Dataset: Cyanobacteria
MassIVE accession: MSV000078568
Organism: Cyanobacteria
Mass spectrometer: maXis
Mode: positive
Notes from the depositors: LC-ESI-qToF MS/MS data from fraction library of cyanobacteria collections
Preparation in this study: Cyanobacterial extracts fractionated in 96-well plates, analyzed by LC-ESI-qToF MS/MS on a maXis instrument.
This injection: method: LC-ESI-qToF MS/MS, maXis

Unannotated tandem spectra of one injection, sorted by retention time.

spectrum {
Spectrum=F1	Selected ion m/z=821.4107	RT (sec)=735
M/Z | I(rel)
:-: | :-:
685.4332 | 100
686.4385 | 60
226.9496 | 38
687.4380 | 17
161.1049 | 17
430.9048 | 15
703.4351 | 9
279.2228 | 7
158.1161 | 7
164.1440 | 7
731.1588 | 7
821.4124 | 7
162.1129 | 7
333.1311 | 7
819.5877 | 7
160.1372 | 7
165.1440 | 7
362.9260 | 7
762.4705 | 7
158.9656 | 7
163.1230 | 7
634.8581 | 7
}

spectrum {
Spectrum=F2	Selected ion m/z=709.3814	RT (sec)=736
M/Z | I(rel)
:-: | :-:
663.4515 | 100
495.2646 | 50
664.4568 | 33
551.3242 | 31
439.2012 | 21
226.9528 | 18
709.3784 | 15
496.2707 | 14
665.4608 | 14
552.3251 | 13
707.4340 | 13
607.3875 | 12
687.4697 | 10
346.1633 | 8
175.1183 | 8
362.9323 | 7
383.1353 | 7
666.4557 | 7
707.4893 | 7
454.1222 | 7
663.5720 | 7
663.0833 | 6
}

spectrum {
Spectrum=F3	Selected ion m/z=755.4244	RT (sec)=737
M/Z | I(rel)
:-: | :-:
711.3782 | 100
712.3806 | 52
710.3810 | 35
685.4357 | 27
713.3792 | 14
686.4380 | 12
695.3464 | 9
696.3552 | 7
753.4158 | 5
709.3693 | 3
714.3843 | 3
694.3500 | 3
}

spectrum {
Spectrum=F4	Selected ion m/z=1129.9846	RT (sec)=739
M/Z | I(rel)
:-: | :-:
466.5304 | 100
467.5357 | 31
226.9521 | 22
430.9164 | 19
1129.9740 | 14
158.9595 | 12
686.5509 | 8
381.2065 | 7
591.1646 | 7
634.8683 | 7
515.8913 | 7
148.9794 | 6
1000.7144 | 6
227.9581 | 6
468.5479 | 6
686.4466 | 6
828.8104 | 6
961.7495 | 6
362.9274 | 6
233.1105 | 5
653.6154 | 5
971.8431 | 5
}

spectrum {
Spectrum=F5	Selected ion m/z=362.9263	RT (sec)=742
M/Z | I(rel)
:-: | :-:
227.0074 | 100
159.0029 | 68
157.0316 | 4
361.2838 | 4
227.1689 | 4
275.2332 | 3
360.4147 | 3
229.0630 | 3
228.0173 | 3
161.0077 | 3
}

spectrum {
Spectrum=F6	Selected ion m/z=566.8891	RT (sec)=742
M/Z | I(rel)
:-: | :-:
431.0237 | 100
363.0161 | 90
227.0063 | 80
159.0033 | 66
295.0166 | 20
364.0175 | 14
228.0062 | 12
229.0135 | 11
91.0030 | 10
432.0267 | 10
524.1249 | 9
499.0618 | 8
365.0228 | 7
534.9627 | 7
207.1479 | 7
258.9943 | 7
296.0034 | 7
377.3794 | 7
447.3946 | 7
521.7246 | 7
429.4150 | 6
525.0002 | 6
}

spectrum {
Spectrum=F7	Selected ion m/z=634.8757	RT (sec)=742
M/Z | I(rel)
:-: | :-:
227.0070 | 100
363.0181 | 72
431.0222 | 67
159.0037 | 61
357.2875 | 12
365.0190 | 11
567.0292 | 11
145.0969 | 10
364.0236 | 10
521.8806 | 10
295.0139 | 9
407.4089 | 8
579.8833 | 8
160.0105 | 8
499.0257 | 8
568.0421 | 8
228.0103 | 8
432.0301 | 8
584.2873 | 8
357.3169 | 7
569.5297 | 7
177.0196 | 7
}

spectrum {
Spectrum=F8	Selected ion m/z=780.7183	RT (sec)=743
M/Z | I(rel)
:-: | :-:
685.6091 | 100
778.8908 | 49
227.0090 | 47
522.7495 | 46
711.5583 | 46
771.0369 | 46
218.1220 | 45
122.1263 | 44
118.1538 | 43
780.7092 | 43
380.0174 | 40
244.9815 | 39
448.0053 | 39
702.9221 | 39
302.3108 | 36
717.7344 | 36
686.5886 | 35
712.5667 | 35
315.0757 | 34
644.5299 | 34
776.8601 | 34
118.1151 | 33
}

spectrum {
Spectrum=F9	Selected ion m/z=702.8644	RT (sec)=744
M/Z | I(rel)
:-: | :-:
227.0070 | 100
431.0219 | 85
363.0159 | 39
499.0243 | 20
159.0040 | 19
635.0218 | 18
567.0283 | 16
295.0039 | 14
432.0245 | 12
345.2514 | 9
433.0134 | 8
401.3062 | 8
147.1487 | 8
493.2745 | 8
119.1122 | 7
250.2527 | 7
343.2123 | 7
388.9510 | 6
439.3754 | 6
213.1176 | 6
299.9889 | 6
364.2771 | 6
}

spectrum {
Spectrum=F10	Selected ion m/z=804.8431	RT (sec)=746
M/Z | I(rel)
:-: | :-:
146.1167 | 100
226.9512 | 65
498.8950 | 45
566.8985 | 40
362.9234 | 39
430.9160 | 39
158.9631 | 18
634.8687 | 15
802.6962 | 13
702.8714 | 12
717.8062 | 11
781.3410 | 10
465.3196 | 10
523.6431 | 10
702.3302 | 10
292.9515 | 10
486.8829 | 10
147.0910 | 9
298.9847 | 9
710.3282 | 9
567.9006 | 9
732.6371 | 9
}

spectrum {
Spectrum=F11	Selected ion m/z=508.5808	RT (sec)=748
M/Z | I(rel)
:-: | :-:
226.9802 | 100
506.5838 | 87
147.1405 | 80
362.9669 | 76
441.3537 | 73
228.2599 | 70
471.8765 | 57
474.8682 | 57
442.3674 | 56
308.8443 | 55
298.9519 | 52
506.7655 | 52
444.8229 | 51
439.2093 | 50
456.8891 | 50
502.9313 | 49
505.3760 | 49
505.5803 | 49
506.8403 | 48
158.9804 | 46
303.0129 | 46
489.8756 | 45
}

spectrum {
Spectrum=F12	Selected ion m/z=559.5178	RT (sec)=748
M/Z | I(rel)
:-: | :-:
352.9407 | 100
228.9943 | 76
217.9587 | 71
493.0262 | 67
223.0187 | 66
271.9276 | 65
276.9734 | 60
362.9757 | 59
158.9829 | 57
354.9457 | 56
430.9606 | 56
226.9811 | 54
445.3772 | 54
557.6396 | 54
425.0933 | 52
372.3018 | 51
421.9678 | 50
422.9322 | 50
468.9788 | 50
502.4048 | 49
294.9689 | 48
277.1924 | 46
}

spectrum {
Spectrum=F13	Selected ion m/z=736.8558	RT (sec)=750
M/Z | I(rel)
:-: | :-:
226.9766 | 100
362.9699 | 55
430.9642 | 48
227.9764 | 17
294.9844 | 15
566.9674 | 14
227.0760 | 14
733.6973 | 14
194.1391 | 14
733.6522 | 14
670.6967 | 13
500.9501 | 12
431.9668 | 12
634.9565 | 12
397.2033 | 11
704.5564 | 10
395.2143 | 10
544.8079 | 10
660.4041 | 10
669.9217 | 9
560.6291 | 9
708.9378 | 9
}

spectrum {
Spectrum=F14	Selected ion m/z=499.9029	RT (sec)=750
M/Z | I(rel)
:-: | :-:
226.9774 | 100
362.9684 | 33
158.9820 | 31
227.9832 | 13
430.9620 | 12
320.9058 | 11
228.9757 | 6
184.9080 | 5
321.9076 | 5
220.1323 | 4
294.9702 | 4
270.9441 | 4
363.9754 | 4
298.9483 | 4
402.8723 | 4
456.8837 | 4
181.1247 | 4
292.9894 | 4
252.9054 | 3
}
